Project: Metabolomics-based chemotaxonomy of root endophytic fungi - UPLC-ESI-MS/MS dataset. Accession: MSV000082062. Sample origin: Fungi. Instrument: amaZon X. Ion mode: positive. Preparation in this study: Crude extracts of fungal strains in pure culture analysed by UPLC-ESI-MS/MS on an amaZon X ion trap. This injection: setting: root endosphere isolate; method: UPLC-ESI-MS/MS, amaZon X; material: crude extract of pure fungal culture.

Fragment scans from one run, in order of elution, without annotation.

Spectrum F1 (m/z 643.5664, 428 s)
(624.317,100%)
(625.239,96%)
(600.270,78%)
(627.273,64%)
(581.094,60%)
(607.993,59%)
(599.208,57%)
(578.791,44%)
(597.208,43%)
(625.910,41%)
(625.024,40%)
(626.268,40%)
(431.197,36%)
(607.073,28%)

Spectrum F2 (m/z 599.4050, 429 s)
(580.180,100%)
(582.118,76%)
(581.362,72%)
(583.228,68%)
(555.170,46%)
(580.947,35%)
(444.063,34%)
(493.188,20%)
(515.119,20%)
(556.223,20%)
(453.287,19%)
(513.266,19%)
(579.501,19%)
(506.234,18%)

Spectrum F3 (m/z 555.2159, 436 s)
(537.246,100%)
(536.185,85%)
(538.148,48%)
(367.060,42%)
(466.181,41%)
(511.132,40%)
(535.217,37%)
(409.187,36%)
(429.243,32%)
(372.131,31%)
(538.911,23%)
(495.263,23%)
(289.107,23%)
(410.173,22%)

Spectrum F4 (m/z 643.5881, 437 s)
(624.179,100%)
(625.231,100%)
(606.127,70%)
(599.177,65%)
(627.290,44%)
(600.251,37%)
(555.164,37%)
(626.335,31%)
(626.144,29%)
(624.783,25%)
(545.119,24%)
(608.149,23%)
(626.897,23%)
(557.259,22%)

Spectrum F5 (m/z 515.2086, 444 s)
(389.171,100%)
(390.136,28%)
(496.225,25%)
(497.163,17%)
(387.215,12%)
(369.164,11%)
(498.208,9%)
(495.233,7%)
(499.197,6%)
(513.247,6%)
(486.124,5%)
(480.186,4%)
(497.333,4%)
(317.321,4%)

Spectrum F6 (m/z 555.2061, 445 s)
(537.214,100%)
(539.168,58%)
(538.281,57%)
(536.244,56%)
(511.251,45%)
(535.298,44%)
(520.189,38%)
(492.147,29%)
(413.097,27%)
(509.234,25%)
(378.118,21%)
(510.172,21%)
(538.870,21%)
(277.102,21%)

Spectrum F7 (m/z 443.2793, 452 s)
(425.261,100%)
(423.254,81%)
(407.228,30%)
(426.226,29%)
(405.271,28%)
(424.240,25%)
(255.123,24%)
(408.256,20%)
(195.025,19%)
(389.259,16%)
(197.111,14%)
(387.238,14%)
(406.268,11%)
(261.157,11%)

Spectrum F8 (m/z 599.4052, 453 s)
(580.255,100%)
(581.224,85%)
(555.301,77%)
(582.295,47%)
(562.184,43%)
(554.196,40%)
(582.058,34%)
(563.209,33%)
(539.215,32%)
(583.127,29%)
(515.205,27%)
(513.165,27%)
(480.314,25%)
(558.147,23%)

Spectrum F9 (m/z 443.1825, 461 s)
(423.260,100%)
(425.183,56%)
(424.246,50%)
(405.228,47%)
(195.027,28%)
(426.228,23%)
(407.244,22%)
(261.204,21%)
(283.111,17%)
(153.084,16%)
(425.338,13%)
(397.230,13%)
(395.217,12%)
(197.054,12%)

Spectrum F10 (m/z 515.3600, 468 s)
(497.211,100%)
(496.238,56%)
(499.270,56%)
(389.220,28%)
(498.083,23%)
(498.321,21%)
(495.251,18%)
(345.132,18%)
(499.450,16%)
(497.567,15%)
(342.099,10%)
(347.144,10%)
(478.225,10%)
(207.084,10%)

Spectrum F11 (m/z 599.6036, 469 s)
(581.261,100%)
(582.183,64%)
(555.192,58%)
(580.254,39%)
(581.855,27%)
(583.266,27%)
(423.166,25%)
(513.289,24%)
(515.214,23%)
(538.205,19%)
(535.973,19%)
(565.094,18%)
(537.136,17%)
(555.974,16%)

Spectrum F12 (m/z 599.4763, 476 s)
(580.289,100%)
(582.270,81%)
(555.266,63%)
(581.106,34%)
(583.254,34%)
(535.935,30%)
(515.398,29%)
(561.961,29%)
(536.996,28%)
(538.104,27%)
(569.237,26%)
(511.057,26%)
(571.240,23%)
(564.065,21%)

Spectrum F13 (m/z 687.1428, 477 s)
(668.253,100%)
(566.288,95%)
(667.250,76%)
(669.264,72%)
(340.234,63%)
(643.300,49%)
(453.269,43%)
(670.328,43%)
(685.368,30%)
(642.148,29%)
(651.256,29%)
(623.118,26%)
(641.077,25%)
(615.166,24%)

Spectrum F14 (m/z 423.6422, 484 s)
(251.098,100%)
(405.207,66%)
(195.059,54%)
(406.213,34%)
(404.263,20%)
(407.313,18%)
(335.044,16%)
(407.105,15%)
(252.046,14%)
(307.181,13%)
(387.106,12%)
(165.117,12%)
(364.157,11%)
(377.230,11%)

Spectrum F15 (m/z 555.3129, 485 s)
(535.282,100%)
(536.230,89%)
(511.121,77%)
(537.173,76%)
(538.016,52%)
(519.154,51%)
(520.200,42%)
(539.236,41%)
(538.265,38%)
(467.257,26%)
(518.241,25%)
(526.337,25%)
(435.223,24%)
(538.997,24%)

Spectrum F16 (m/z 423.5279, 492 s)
(251.097,100%)
(295.091,96%)
(369.111,92%)
(351.118,80%)
(195.036,54%)
(406.195,45%)
(405.130,40%)
(403.135,22%)
(407.402,22%)
(324.344,21%)
(389.233,20%)
(404.184,20%)
(296.150,18%)
(277.076,18%)

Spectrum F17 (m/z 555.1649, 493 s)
(535.310,100%)
(536.258,44%)
(519.256,37%)
(538.192,28%)
(435.182,20%)
(184.049,19%)
(511.253,19%)
(517.120,18%)
(537.149,18%)
(493.487,18%)
(520.187,15%)
(521.309,13%)
(371.165,12%)
(433.710,11%)

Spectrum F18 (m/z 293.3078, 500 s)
(275.145,100%)
(151.109,30%)
(177.149,25%)
(257.171,21%)
(229.194,15%)
(159.075,13%)
(273.172,12%)
(247.156,11%)
(155.117,11%)
(249.182,10%)
(175.067,9%)
(149.089,9%)
(163.081,9%)
(274.113,8%)

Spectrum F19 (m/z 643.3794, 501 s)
(530.313,100%)
(624.044,37%)
(512.322,34%)
(599.104,30%)
(513.338,27%)
(625.024,27%)
(626.154,26%)
(606.091,25%)
(627.181,24%)
(514.360,22%)
(624.425,21%)
(625.291,19%)
(580.727,15%)
(608.230,14%)

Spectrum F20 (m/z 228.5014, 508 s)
(209.120,100%)
(191.203,46%)
(181.178,25%)
(185.147,19%)
(210.988,18%)
(171.999,17%)
(186.959,17%)
(180.116,14%)
(199.022,11%)
(177.021,10%)
(193.928,9%)
(121.084,8%)
(187.897,8%)
(157.030,7%)

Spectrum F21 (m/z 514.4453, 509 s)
(496.333,100%)
(494.385,65%)
(495.322,47%)
(497.300,33%)
(236.130,8%)
(512.229,2%)

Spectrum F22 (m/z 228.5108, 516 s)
(191.142,100%)
(200.241,50%)
(181.076,50%)
(210.147,46%)
(173.866,42%)
(209.130,39%)
(184.990,26%)
(149.115,22%)
(135.147,20%)
(157.052,16%)
(155.022,14%)
(184.145,13%)
(171.053,13%)
(143.176,11%)

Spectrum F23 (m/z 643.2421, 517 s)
(643.242,100%)
(625.272,23%)
(626.340,20%)
(530.245,17%)
(599.218,16%)
(624.119,16%)
(623.414,15%)
(624.490,12%)
(580.058,10%)
(623.052,10%)
(556.290,9%)
(331.143,9%)
(493.099,9%)
(412.231,8%)

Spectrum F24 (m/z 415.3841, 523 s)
(119.071,100%)
(295.074,27%)
(397.193,20%)
(398.251,17%)
(133.012,15%)
(246.983,14%)
(277.036,12%)
(119.981,10%)
(144.995,8%)
(127.098,7%)
(259.007,7%)
(329.070,6%)
(115.030,6%)
(279.131,5%)

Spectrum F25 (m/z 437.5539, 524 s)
(303.055,100%)
(317.184,27%)
(421.198,22%)
(304.076,20%)
(379.356,19%)
(417.491,18%)
(381.142,16%)
(370.959,16%)
(390.104,16%)
(321.169,14%)
(419.061,13%)
(378.142,13%)
(418.129,12%)
(168.964,11%)

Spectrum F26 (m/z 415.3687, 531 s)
(119.083,100%)
(397.203,35%)
(295.072,29%)
(277.103,23%)
(396.228,19%)
(395.180,19%)
(133.027,17%)
(353.138,14%)
(398.275,13%)
(271.152,10%)
(279.068,10%)
(259.077,10%)
(377.257,8%)
(127.022,8%)

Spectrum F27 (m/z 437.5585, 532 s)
(421.212,100%)
(418.232,54%)
(283.145,46%)
(303.088,45%)
(419.335,39%)
(419.110,34%)
(420.268,29%)
(378.311,28%)
(373.134,25%)
(281.115,23%)
(402.065,20%)
(375.182,18%)
(403.267,18%)
(353.096,18%)

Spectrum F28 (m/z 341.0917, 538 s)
(200.172,100%)
(186.189,58%)
(201.120,10%)
(202.222,7%)
(322.259,6%)
(187.193,6%)
(155.079,6%)
(321.016,5%)
(201.249,4%)
(321.320,4%)
(283.035,3%)
(181.107,3%)
(211.103,3%)
(295.209,3%)

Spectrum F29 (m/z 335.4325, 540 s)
(195.075,100%)
(316.211,47%)
(318.112,38%)
(207.038,24%)
(302.866,19%)
(288.928,19%)
(165.164,19%)
(294.222,18%)
(311.673,18%)
(193.027,18%)
(113.047,18%)
(196.079,18%)
(333.292,17%)
(225.994,17%)

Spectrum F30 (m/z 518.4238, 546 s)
(184.008,100%)
(500.262,77%)
(501.292,26%)
(185.031,6%)
(502.344,4%)
(487.248,2%)

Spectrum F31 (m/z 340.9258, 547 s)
(200.168,100%)
(186.183,59%)
(323.129,14%)
(321.209,12%)
(201.146,10%)
(322.014,6%)
(187.165,5%)
(207.150,5%)
(177.066,4%)
(270.022,3%)
(137.038,3%)
(280.147,3%)
(155.127,3%)
(295.185,3%)

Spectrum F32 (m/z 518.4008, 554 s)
(500.280,100%)
(184.052,29%)
(501.258,29%)
(499.376,5%)
(498.363,3%)
(502.287,2%)

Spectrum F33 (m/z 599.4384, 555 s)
(581.310,100%)
(555.255,82%)
(582.131,79%)
(580.231,64%)
(582.402,47%)
(364.147,45%)
(343.988,42%)
(537.198,41%)
(482.292,36%)
(583.245,35%)
(399.159,34%)
(562.040,34%)
(259.206,33%)
(579.688,30%)

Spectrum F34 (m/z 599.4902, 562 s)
(581.261,100%)
(583.293,96%)
(555.251,96%)
(582.264,92%)
(580.276,65%)
(565.152,53%)
(412.294,50%)
(467.115,49%)
(581.043,49%)
(537.050,43%)
(540.294,39%)
(581.395,34%)
(518.290,33%)
(580.025,33%)

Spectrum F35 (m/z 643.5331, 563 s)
(625.210,100%)
(626.266,45%)
(599.259,38%)
(624.129,15%)
(494.285,13%)
(288.017,11%)
(512.368,11%)
(333.123,11%)
(306.031,10%)
(600.323,8%)
(408.209,7%)
(513.304,7%)
(627.154,6%)
(607.262,6%)

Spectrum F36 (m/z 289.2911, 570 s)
(233.020,100%)
(177.000,23%)
(269.128,9%)
(234.036,3%)
(121.013,3%)
(268.748,2%)

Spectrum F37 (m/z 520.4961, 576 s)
(184.053,100%)
(502.310,91%)
(503.262,24%)
(185.002,6%)
(504.334,2%)

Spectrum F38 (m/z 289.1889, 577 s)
(233.030,100%)
(269.116,19%)
(271.145,12%)
(176.995,12%)
(184.055,10%)
(251.182,8%)
(239.955,8%)
(201.223,7%)
(278.121,5%)
(229.102,5%)
(188.980,5%)
(270.232,5%)
(253.024,4%)
(104.092,4%)

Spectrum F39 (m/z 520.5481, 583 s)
(502.276,100%)
(184.016,93%)
(503.322,34%)
(185.000,8%)
(504.356,8%)
(504.568,5%)
(432.185,5%)
(433.214,4%)
(253.062,4%)
(501.375,4%)
(335.203,3%)
(461.242,3%)
(487.164,3%)
(416.241,3%)

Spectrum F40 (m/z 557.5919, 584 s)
(521.401,100%)
(539.388,80%)
(540.379,31%)
(522.383,31%)
(503.402,25%)
(473.342,18%)
(409.320,14%)
(445.299,14%)
(433.314,11%)
(419.305,11%)
(387.327,10%)
(401.384,10%)
(437.336,10%)
(383.284,9%)

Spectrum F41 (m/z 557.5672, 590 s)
(521.343,100%)
(539.422,97%)
(540.348,34%)
(522.515,31%)
(499.131,23%)
(401.381,22%)
(488.389,22%)
(281.230,18%)
(538.299,18%)
(473.326,17%)
(251.207,17%)
(415.340,16%)
(321.294,14%)
(277.140,14%)

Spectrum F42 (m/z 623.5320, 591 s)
(349.126,100%)
(419.178,50%)
(469.104,46%)
(621.307,32%)
(299.178,15%)
(262.973,10%)
(604.206,9%)
(569.196,8%)
(605.148,6%)
(333.054,6%)
(576.203,5%)
(423.207,5%)
(551.169,5%)
(606.115,5%)

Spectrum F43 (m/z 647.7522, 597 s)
(353.122,100%)
(610.274,91%)
(611.252,81%)
(351.145,61%)
(333.092,58%)
(335.089,48%)
(629.178,30%)
(628.267,28%)
(628.802,27%)
(612.297,23%)
(630.165,20%)
(352.786,14%)
(334.115,13%)
(352.137,13%)

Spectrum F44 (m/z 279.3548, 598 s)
(243.176,100%)
(261.175,80%)
(173.111,59%)
(137.132,36%)
(163.106,35%)
(209.090,35%)
(187.183,34%)
(151.127,34%)
(177.102,33%)
(109.126,29%)
(195.130,29%)
(191.137,28%)
(223.169,28%)
(165.116,27%)

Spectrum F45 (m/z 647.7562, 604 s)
(643.282,100%)
(628.256,78%)
(629.237,76%)
(351.086,44%)
(627.321,33%)
(610.270,30%)
(335.120,28%)
(611.268,28%)
(630.322,26%)
(353.143,25%)
(349.166,22%)
(481.260,19%)
(493.274,19%)
(475.275,17%)

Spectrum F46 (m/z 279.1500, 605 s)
(259.175,100%)
(149.137,51%)
(241.149,48%)
(231.142,47%)
(161.143,45%)
(163.135,43%)
(221.107,42%)
(175.142,41%)
(243.171,32%)
(135.130,32%)
(121.124,31%)
(217.141,26%)
(173.146,26%)
(177.102,25%)

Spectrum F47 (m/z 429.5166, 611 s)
(247.154,100%)
(176.047,38%)
(161.047,12%)
(248.175,12%)
(383.260,6%)
(177.040,6%)
(358.189,6%)
(411.244,5%)
(384.257,5%)
(175.013,5%)
(340.156,4%)
(410.199,3%)
(341.149,3%)
(219.147,2%)

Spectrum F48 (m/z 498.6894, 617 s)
(480.350,100%)
(481.306,29%)
(236.132,11%)
(482.381,4%)

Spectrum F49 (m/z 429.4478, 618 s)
(410.262,100%)
(411.286,23%)
(247.130,15%)
(412.206,8%)
(246.120,4%)
(176.071,3%)
(413.227,3%)
(257.131,3%)
(354.059,2%)
(372.160,2%)

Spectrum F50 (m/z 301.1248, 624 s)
(245.058,100%)
(227.086,13%)
(170.975,8%)
(179.209,6%)
(243.303,6%)
(139.115,5%)
(216.021,5%)
(287.178,5%)
(272.897,4%)
(269.147,3%)
(263.802,3%)
(253.077,3%)
(282.150,3%)
(284.958,2%)

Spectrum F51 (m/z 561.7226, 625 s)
(543.435,100%)
(525.391,73%)
(445.367,53%)
(432.460,37%)
(526.506,34%)
(431.250,29%)
(544.359,29%)
(304.178,28%)
(405.145,26%)
(433.455,24%)
(354.228,24%)
(391.142,23%)
(217.110,22%)
(419.398,22%)

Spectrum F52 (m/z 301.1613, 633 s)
(283.179,100%)
(245.009,64%)
(282.121,59%)
(281.159,53%)
(215.050,48%)
(240.836,47%)
(239.022,42%)
(252.969,39%)
(265.179,38%)
(228.835,36%)
(203.053,35%)
(284.059,35%)
(257.075,33%)
(237.157,30%)

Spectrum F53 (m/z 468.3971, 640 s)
(284.129,100%)
(282.131,87%)
(451.301,65%)
(449.339,64%)
(283.144,59%)
(450.251,56%)
(316.353,32%)
(285.138,30%)
(270.148,26%)
(452.186,23%)
(407.301,14%)
(321.173,12%)
(254.037,12%)
(266.112,12%)

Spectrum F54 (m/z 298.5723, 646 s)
(279.190,100%)
(280.154,26%)
(183.094,16%)
(240.960,7%)
(261.178,7%)
(135.178,6%)
(280.302,5%)
(281.115,4%)
(268.177,3%)
(270.333,3%)

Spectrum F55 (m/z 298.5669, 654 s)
(279.188,100%)
(183.201,46%)
(261.135,17%)
(221.115,16%)
(124.959,12%)
(199.898,12%)
(165.022,9%)
(262.178,9%)
(280.044,7%)
(151.990,6%)
(175.147,5%)
(189.032,5%)
(147.147,4%)
(270.187,4%)

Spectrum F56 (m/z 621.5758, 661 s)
(307.106,100%)
(603.312,12%)
(308.078,10%)
(365.115,8%)
(309.086,4%)
(604.342,3%)
(575.354,3%)
(289.051,3%)
(264.071,3%)
(221.040,3%)

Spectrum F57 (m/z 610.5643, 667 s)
(498.360,100%)
(480.364,33%)
(499.317,29%)
(481.318,14%)
(482.368,4%)
(500.344,2%)

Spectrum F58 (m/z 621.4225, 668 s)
(500.346,100%)
(307.084,32%)
(499.402,27%)
(585.327,18%)
(501.310,13%)
(540.267,11%)
(619.322,10%)
(603.311,7%)
(586.327,6%)
(604.204,6%)
(602.240,4%)
(516.309,4%)
(575.253,3%)
(309.254,3%)

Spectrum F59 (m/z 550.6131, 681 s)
(236.071,100%)
(533.257,45%)
(294.101,20%)
(237.052,11%)
(534.148,10%)
(531.121,10%)
(238.064,9%)
(295.096,8%)
(377.082,8%)
(504.371,6%)
(532.300,6%)
(423.304,5%)
(405.196,4%)
(272.193,4%)

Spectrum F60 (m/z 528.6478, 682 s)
(510.359,100%)
(511.335,48%)
(273.099,21%)
(512.340,9%)
(255.037,7%)
(172.121,5%)
(272.122,4%)
(501.306,3%)
(154.048,2%)
(273.982,2%)

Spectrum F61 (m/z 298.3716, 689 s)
(279.167,100%)
(113.121,93%)
(278.177,81%)
(251.241,79%)
(261.195,77%)
(270.254,76%)
(221.918,64%)
(240.115,54%)
(217.147,49%)
(167.053,47%)
(241.069,46%)
(268.287,44%)
(218.971,42%)
(125.085,42%)

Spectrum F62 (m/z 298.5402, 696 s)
(279.165,100%)
(241.150,96%)
(183.162,96%)
(269.121,88%)
(251.293,83%)
(268.240,68%)
(280.089,63%)
(283.116,63%)
(180.959,62%)
(179.084,49%)
(228.178,42%)
(197.022,42%)
(135.147,40%)
(281.174,37%)

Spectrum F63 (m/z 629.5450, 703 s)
(611.371,100%)
(612.416,45%)
(610.386,43%)
(412.371,11%)
(613.343,7%)
(413.440,7%)
(594.279,7%)
(395.288,6%)
(593.313,5%)
(456.435,4%)
(593.539,4%)
(584.707,4%)
(534.897,4%)
(375.221,3%)

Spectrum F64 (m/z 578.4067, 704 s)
(532.326,100%)
(533.369,36%)
(551.343,27%)
(552.284,14%)
(534.327,9%)
(550.422,9%)
(218.024,4%)
(322.127,3%)
(405.367,3%)
(264.169,2%)

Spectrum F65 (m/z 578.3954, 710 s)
(532.303,100%)
(533.367,45%)
(576.337,32%)
(434.295,23%)
(551.290,20%)
(559.250,18%)
(550.283,15%)
(534.380,13%)
(561.266,12%)
(405.258,9%)
(377.229,9%)
(560.277,9%)
(449.246,7%)
(562.326,7%)

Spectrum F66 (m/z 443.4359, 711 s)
(425.285,100%)
(424.360,51%)
(426.292,37%)
(301.129,31%)
(311.315,20%)
(165.056,16%)
(407.147,14%)
(369.240,11%)
(302.137,11%)
(315.216,11%)
(264.049,9%)
(317.085,8%)
(398.135,8%)
(408.204,7%)

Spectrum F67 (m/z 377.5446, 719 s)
(293.164,100%)
(195.096,44%)
(251.122,43%)
(159.092,21%)
(253.172,18%)
(133.060,15%)
(307.182,12%)
(171.094,12%)
(211.114,12%)
(359.121,11%)
(237.078,10%)
(269.187,10%)
(197.007,9%)
(185.150,9%)

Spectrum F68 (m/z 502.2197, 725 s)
(484.359,100%)
(485.353,57%)
(440.321,24%)
(443.307,21%)
(482.342,17%)
(483.295,13%)
(236.097,13%)
(486.234,8%)
(457.243,7%)
(456.262,6%)
(339.092,6%)
(386.234,6%)
(441.242,6%)
(433.208,6%)

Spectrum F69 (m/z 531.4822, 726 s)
(512.323,100%)
(513.357,36%)
(274.067,34%)
(514.354,21%)
(515.248,16%)
(172.056,14%)
(349.063,13%)
(511.315,12%)
(256.031,10%)
(313.252,10%)
(312.298,9%)
(486.331,9%)
(361.227,9%)
(496.335,7%)

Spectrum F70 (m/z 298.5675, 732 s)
(279.119,100%)
(204.053,67%)
(111.098,48%)
(138.991,46%)
(133.053,40%)
(261.236,38%)
(278.098,38%)
(171.034,38%)
(149.053,37%)
(216.928,37%)
(282.209,37%)
(270.209,35%)
(159.053,27%)
(152.053,27%)

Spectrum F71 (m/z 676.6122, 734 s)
(563.248,100%)
(336.101,88%)
(350.199,65%)
(481.252,65%)
(236.053,36%)
(463.192,35%)
(549.237,30%)
(657.268,27%)
(218.136,27%)
(337.157,27%)
(630.332,26%)
(564.203,22%)
(656.424,22%)
(354.132,18%)

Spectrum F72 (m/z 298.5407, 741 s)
(281.178,100%)
(125.095,91%)
(274.803,88%)
(167.210,72%)
(247.147,63%)
(126.093,57%)
(199.109,56%)
(279.221,54%)
(280.307,52%)
(232.085,51%)
(141.178,45%)
(270.082,43%)
(280.040,37%)
(237.245,34%)

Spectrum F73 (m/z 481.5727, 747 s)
(355.182,100%)
(356.189,22%)
(453.323,14%)
(461.249,5%)
(357.199,3%)
(462.236,2%)
(465.307,2%)
(463.213,2%)

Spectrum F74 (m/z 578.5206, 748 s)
(236.064,100%)
(294.075,24%)
(313.231,13%)
(237.063,12%)
(560.406,11%)
(532.286,10%)
(533.271,8%)
(476.311,7%)
(238.060,6%)
(534.220,6%)
(412.662,6%)
(412.204,4%)
(284.111,4%)
(295.102,4%)

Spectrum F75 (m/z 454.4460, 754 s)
(270.156,100%)
(242.126,23%)
(271.115,11%)
(268.169,3%)
(241.149,2%)

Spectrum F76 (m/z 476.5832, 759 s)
(292.137,100%)
(290.147,21%)
(293.163,16%)
(291.113,8%)

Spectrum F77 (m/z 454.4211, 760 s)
(270.156,100%)
(269.187,21%)
(242.124,18%)
(268.133,17%)
(271.145,12%)
(437.324,5%)
(436.249,4%)
(435.367,4%)
(243.155,4%)
(393.251,3%)
(375.240,3%)

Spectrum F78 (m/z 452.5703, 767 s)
(268.125,100%)
(240.126,17%)
(269.156,13%)
(167.125,9%)
(241.169,4%)

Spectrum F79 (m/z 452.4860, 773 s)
(268.120,100%)
(240.136,12%)
(269.188,12%)
(167.117,9%)
(241.093,3%)
(312.324,2%)
(166.817,2%)

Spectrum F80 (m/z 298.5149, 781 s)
(279.219,100%)
(255.048,61%)
(192.897,47%)
(178.022,44%)
(281.157,39%)
(185.173,39%)
(175.112,36%)
(143.084,32%)
(159.084,31%)
(269.146,30%)
(181.080,30%)
(153.084,27%)
(151.040,26%)
(245.147,25%)

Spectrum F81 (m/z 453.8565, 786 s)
(268.144,100%)
(240.116,19%)
(286.121,16%)
(269.130,15%)
(167.133,10%)
(312.383,4%)
(287.140,3%)
(239.796,2%)
(270.178,2%)

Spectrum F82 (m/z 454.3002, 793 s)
(268.134,100%)
(269.144,34%)
(240.202,19%)
(167.125,12%)
(270.177,11%)
(312.362,11%)
(286.076,8%)
(413.180,5%)
(287.128,4%)
(267.779,4%)
(431.651,3%)
(395.174,3%)
(431.249,3%)
(433.088,3%)

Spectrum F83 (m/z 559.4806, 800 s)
(439.324,100%)
(479.307,21%)
(440.274,19%)
(540.305,11%)
(480.257,10%)
(542.358,6%)
(523.402,6%)
(395.296,5%)
(448.300,5%)
(541.112,5%)
(313.239,4%)
(514.360,4%)
(210.066,4%)
(501.437,3%)

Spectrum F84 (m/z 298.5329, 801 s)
(211.134,100%)
(296.184,81%)
(210.110,77%)
(225.102,77%)
(148.083,64%)
(134.076,57%)
(278.122,48%)
(173.196,47%)
(279.208,44%)
(123.053,37%)
(224.244,34%)
(155.177,28%)
(169.959,27%)
(212.124,23%)

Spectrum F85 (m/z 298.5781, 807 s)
(280.085,100%)
(268.303,87%)
(199.101,81%)
(252.998,80%)
(241.272,75%)
(269.142,74%)
(280.976,65%)
(215.115,62%)
(279.209,55%)
(252.303,43%)
(169.084,41%)
(257.241,41%)
(133.115,39%)
(135.116,39%)

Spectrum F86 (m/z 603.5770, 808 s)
(601.389,100%)
(416.223,82%)
(492.317,64%)
(599.214,61%)
(483.332,57%)
(418.239,57%)
(290.130,33%)
(587.333,29%)
(585.300,28%)
(417.205,24%)
(584.359,23%)
(402.239,21%)
(387.240,18%)
(523.387,17%)

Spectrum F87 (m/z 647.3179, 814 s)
(527.327,100%)
(645.349,65%)
(629.373,38%)
(609.300,36%)
(627.334,27%)
(528.354,26%)
(567.365,21%)
(449.311,15%)
(611.389,14%)
(643.271,13%)
(601.298,12%)
(630.217,12%)
(441.220,11%)
(483.355,11%)

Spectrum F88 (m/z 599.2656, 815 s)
(416.187,100%)
(581.419,88%)
(597.012,74%)
(579.339,70%)
(580.269,69%)
(582.316,63%)
(440.257,56%)
(295.322,52%)
(581.100,49%)
(590.229,49%)
(319.231,43%)
(245.217,38%)
(597.328,35%)
(341.234,34%)

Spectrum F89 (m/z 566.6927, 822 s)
(387.218,100%)
(341.280,73%)
(388.219,40%)
(387.759,36%)
(551.370,30%)
(507.220,22%)
(388.760,15%)
(415.179,11%)
(342.269,9%)
(489.201,8%)
(389.229,7%)
(547.486,7%)
(433.266,6%)
(267.176,6%)

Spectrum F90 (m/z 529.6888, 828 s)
(305.171,100%)
(492.742,85%)
(428.399,74%)
(512.286,59%)
(485.424,55%)
(409.240,51%)
(328.397,47%)
(442.897,41%)
(513.178,38%)
(471.190,38%)
(396.272,37%)
(410.365,37%)
(403.121,35%)
(511.362,33%)

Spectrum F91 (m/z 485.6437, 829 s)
(255.115,100%)
(465.374,75%)
(229.055,37%)
(466.347,36%)
(483.306,35%)
(441.399,34%)
(442.173,33%)
(439.096,33%)
(467.539,30%)
(283.210,30%)
(457.272,26%)
(466.110,25%)
(368.425,24%)
(405.235,23%)
